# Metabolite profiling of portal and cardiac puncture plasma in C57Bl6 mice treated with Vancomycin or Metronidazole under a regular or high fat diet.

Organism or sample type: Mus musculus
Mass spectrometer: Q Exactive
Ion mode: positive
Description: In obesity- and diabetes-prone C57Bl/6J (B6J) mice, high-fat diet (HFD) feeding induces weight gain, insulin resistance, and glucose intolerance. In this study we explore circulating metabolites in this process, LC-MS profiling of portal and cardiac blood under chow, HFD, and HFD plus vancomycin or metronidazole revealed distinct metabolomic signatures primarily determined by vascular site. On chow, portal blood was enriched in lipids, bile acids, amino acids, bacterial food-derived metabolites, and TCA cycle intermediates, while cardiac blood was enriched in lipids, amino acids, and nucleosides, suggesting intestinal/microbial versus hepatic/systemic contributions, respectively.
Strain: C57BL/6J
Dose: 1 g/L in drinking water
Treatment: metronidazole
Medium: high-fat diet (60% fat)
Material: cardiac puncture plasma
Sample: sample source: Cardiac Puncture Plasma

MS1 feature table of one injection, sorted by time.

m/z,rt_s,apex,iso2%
139.122,481,2.7e5,-
240.179,481,1.7e5,-
114.091,482,4.0e5,-
173.200,482,2.5e5,-
126.091,482,7.0e5,-
130.085,482,3.9e5,-
143.117,482,1.1e6,-
270.108,482,3.5e5,5
254.134,483,4.4e5,-
563.798,483,1.8e5,-
334.257,483,5.6e5,-
173.077,483,3.5e5,-
429.243,483,2.1e5,-
233.677,483,2.0e5,-
217.103,483,2.2e5,-
167.633,483,1.9e5,-
302.194,483,3.0e5,-
143.153,484,3.4e5,-
558.291,484,2.6e5,-
204.675,484,2.6e5,-
534.293,484,4.3e5,-
562.322,484,1.8e5,-
87.055,484,3.3e5,-
391.120,485,4.7e5,6
542.319,485,3.5e5,-
354.136,485,3.4e5,-
208.971,485,3.1e5,-
131.089,485,2.8e5,-
135.976,485,2.7e5,-
546.350,485,2.4e5,-
134.044,485,2.2e5,-
636.824,485,2.0e5,-
633.318,485,1.7e5,-
155.042,485,1.8e6,-
177.024,485,1.2e6,-
120.002,485,9.4e5,-
192.998,485,7.3e5,7
116.033,485,1.7e5,-
120.002,485,9.4e5,-
171.016,485,7.3e5,7
647.313,485,4.7e5,-
213.037,485,3.5e5,-
625.331,485,3.2e5,-
658.304,485,2.6e5,-
152.067,485,2.5e5,-
175.082,485,2.4e5,-
614.340,485,2.2e5,-
443.269,485,1.8e5,-
636.322,486,2.5e5,-
655.300,486,1.7e5,-
90.054,486,9.5e5,-
427.300,486,3.7e5,-
658.806,486,1.9e5,-
76.075,487,1.8e6,-
345.136,487,1.4e6,4
169.057,488,6.5e5,-
348.745,488,1.7e5,-
496.301,488,5.3e5,-
110.026,489,4.0e5,-
151.143,489,2.2e6,-
116.070,489,1.2e6,-
128.070,489,1.7e5,-
147.067,490,4.2e5,-
509.309,490,2.8e5,-
160.107,490,1.9e5,-
185.022,490,1.9e5,-
207.013,491,1.3e6,-
302.157,491,1.1e6,-
203.113,491,4.1e5,-
272.206,491,3.0e5,-
467.298,491,1.8e5,-
127.049,491,4.0e5,-
315.125,491,1.3e6,-
133.060,491,3.7e5,-
84.044,492,2.8e6,-
101.070,492,1.8e6,-
148.073,492,1.7e6,-
70.065,492,1.4e6,-
171.148,492,9.8e5,-
244.585,492,9.3e5,-
171.075,492,7.7e5,-
219.096,492,4.1e5,-
303.161,492,2.0e5,-
129.065,492,1.9e5,-
193.057,492,1.8e5,-
488.164,492,1.5e6,9
337.107,492,6.1e5,-
154.097,492,2.2e5,-
359.088,492,5.6e5,-
170.055,492,5.5e5,-
116.065,492,5.0e5,-
375.062,492,3.2e5,-
118.064,492,2.8e5,-
695.186,492,2.0e5,-
191.039,492,2.9e6,-
167.021,492,1.7e6,11
168.005,492,5.3e5,-
526.120,492,3.6e5,-
153.034,492,3.0e5,-
128.070,492,1.9e5,-
